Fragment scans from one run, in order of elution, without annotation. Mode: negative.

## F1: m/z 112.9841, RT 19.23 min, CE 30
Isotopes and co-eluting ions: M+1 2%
68.9942,100
112.9849,5

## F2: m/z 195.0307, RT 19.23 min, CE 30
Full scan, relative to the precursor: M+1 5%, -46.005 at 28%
130.9911,100
92.9276,50
160.8423,45
148.9841,44
89.0034,42
130.0153,24
149.9826,23
193.0154,20
177.0150,19
61.0087,18
175.0194,17
133.0077,16
116.9994,16
154.2021,13

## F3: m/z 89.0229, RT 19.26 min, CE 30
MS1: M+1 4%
89.0233,100
60.9916,15
72.5700,8
67.3432,7
62.4428,6
54.3148,6

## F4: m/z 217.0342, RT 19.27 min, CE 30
217.0330,100
86.0085,7
87.0050,5
172.0277,5
200.0195,3
199.0224,2
112.9837,2
144.0314,2
171.0303,1
124.1340,1
152.9960,1
200.9997,1

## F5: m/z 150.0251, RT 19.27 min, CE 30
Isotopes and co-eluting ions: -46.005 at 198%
105.0159,100
104.0197,51
131.0124,31
130.0167,15

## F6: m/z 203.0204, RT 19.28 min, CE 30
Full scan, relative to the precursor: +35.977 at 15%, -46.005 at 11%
158.0109,100
157.0153,36
130.0153,20
129.0196,8
174.0222,5
75.0036,4
131.0123,3

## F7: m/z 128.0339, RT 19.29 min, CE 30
128.0345,100
71.2336,93
102.0936,36
64.7949,34
58.4193,34
86.2876,34

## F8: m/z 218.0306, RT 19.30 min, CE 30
218.0311,100
87.0052,6
173.0249,4
112.9837,3
172.0278,3
86.0087,3
200.0201,2
131.0123,1
201.0160,1
71.0844,1
130.0167,1
145.0285,1
68.9943,1
144.0314,1

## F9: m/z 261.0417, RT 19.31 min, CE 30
130.0153,100
131.0123,63
129.0199,29
218.0310,26
217.0359,18
261.0436,11
244.0255,9
243.0304,9
219.0266,3
216.0386,3

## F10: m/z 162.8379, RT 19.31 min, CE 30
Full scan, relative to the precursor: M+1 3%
162.8380,100
118.9920,16
101.0036,5
142.9911,4
133.0295,3
84.9947,3
87.0244,3
131.0123,3
151.9229,3
153.1936,2

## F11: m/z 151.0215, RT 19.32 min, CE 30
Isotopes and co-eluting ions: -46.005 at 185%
105.0159,100
131.0123,19
104.0196,12
130.0167,5
106.9878,4

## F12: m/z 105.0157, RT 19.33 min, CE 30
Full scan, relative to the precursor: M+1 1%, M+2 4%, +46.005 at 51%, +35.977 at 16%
72.0451,100
68.6947,94
72.5114,93
52.0134,87

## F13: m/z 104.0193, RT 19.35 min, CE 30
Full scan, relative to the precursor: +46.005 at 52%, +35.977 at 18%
72.2212,100
79.7513,85
58.0732,80
51.2697,80
54.9347,78

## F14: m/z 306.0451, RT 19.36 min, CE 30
175.0191,100
174.0243,84
288.0334,62
287.0395,24
131.0120,24
262.0382,21
289.0317,18
173.0270,18
244.0294,12
130.0167,11
243.0309,7
263.0353,7
218.0311,6
261.0398,5

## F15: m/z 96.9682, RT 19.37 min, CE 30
78.9574,100
79.9557,16

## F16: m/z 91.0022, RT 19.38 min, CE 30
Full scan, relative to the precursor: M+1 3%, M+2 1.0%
72.4944,100
53.8478,57
72.2520,52
62.2919,50
51.9651,50
57.3076,47

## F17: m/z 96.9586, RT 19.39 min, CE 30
96.9584,100
78.9574,22
79.9557,5

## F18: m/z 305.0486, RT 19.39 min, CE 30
174.0224,100
287.0395,42
288.0339,40
175.0194,34
173.0274,33
262.0387,14
261.0398,12
130.0153,11
244.0294,10
131.0123,10
286.0414,7
72.9249,5
129.0185,5

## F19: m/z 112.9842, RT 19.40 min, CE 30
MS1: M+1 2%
68.9943,100
112.9838,5

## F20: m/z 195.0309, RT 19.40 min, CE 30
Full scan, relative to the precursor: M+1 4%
130.9911,100
89.0034,96
160.8404,72
61.0087,47
116.9982,44
96.9584,38
193.0154,37
190.9991,36
148.9841,31
195.0302,30
88.0075,15
92.9276,14
177.0150,14

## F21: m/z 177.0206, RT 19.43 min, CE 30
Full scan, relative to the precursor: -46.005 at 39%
101.0035,100
78.9574,37
175.0037,18
141.8668,17
146.0259,15
113.0008,14
92.9947,13
158.9248,10
131.0138,8
132.0108,7
100.0078,6
146.9610,5
132.9887,4
103.9191,4

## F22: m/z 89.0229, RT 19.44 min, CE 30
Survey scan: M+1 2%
89.0232,100
71.1004,12
60.9916,8
56.9301,6

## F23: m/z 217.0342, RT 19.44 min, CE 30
217.0329,100
87.0052,6
112.9837,4
86.0085,4
200.0195,3
172.0254,2
199.0251,2
159.8581,2
72.9201,2
161.8375,2
188.0224,2
68.9943,1
58.9249,1

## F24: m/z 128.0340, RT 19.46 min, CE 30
128.0345,100
71.5236,54
76.8217,24
98.0239,24
104.2484,23

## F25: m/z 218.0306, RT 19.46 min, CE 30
218.0311,100
112.9848,7
87.0049,5
173.0249,3
68.9943,3
86.0085,2
200.0195,2
131.0123,2
130.0153,1
201.0160,1
172.0254,1
149.0704,1
101.0036,1

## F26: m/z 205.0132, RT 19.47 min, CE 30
159.0083,100
158.0108,38
131.0122,22
130.0166,12
175.0216,4
174.0222,3
161.0224,3
205.0132,3
176.9704,3
75.0075,3
120.9890,2
161.8492,2
157.8622,2

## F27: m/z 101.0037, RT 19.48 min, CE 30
101.0036,100
72.9219,17
85.7105,14
65.3691,14

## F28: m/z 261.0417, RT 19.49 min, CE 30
130.0153,100
131.0124,60
218.0310,26
129.0199,24
217.0332,16
261.0432,10
243.0308,10
244.0254,10
219.0269,3
242.0349,2

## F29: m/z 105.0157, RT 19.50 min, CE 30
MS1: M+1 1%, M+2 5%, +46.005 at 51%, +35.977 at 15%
72.1084,100
100.3540,86
74.4694,73
105.0179,73
61.9756,71
94.8894,67
53.5414,59

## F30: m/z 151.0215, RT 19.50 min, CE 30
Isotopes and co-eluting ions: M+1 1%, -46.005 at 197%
105.0158,100
131.0123,15
104.0196,15
122.9514,7

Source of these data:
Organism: Homo sapiens
MS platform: Agilent 6545 QTOF
Extract: 80% methanol
Genotype: KDM2B knockdown (shKDM2B)
Strain: MDA-MB-231
Material: breast cancer cells
Run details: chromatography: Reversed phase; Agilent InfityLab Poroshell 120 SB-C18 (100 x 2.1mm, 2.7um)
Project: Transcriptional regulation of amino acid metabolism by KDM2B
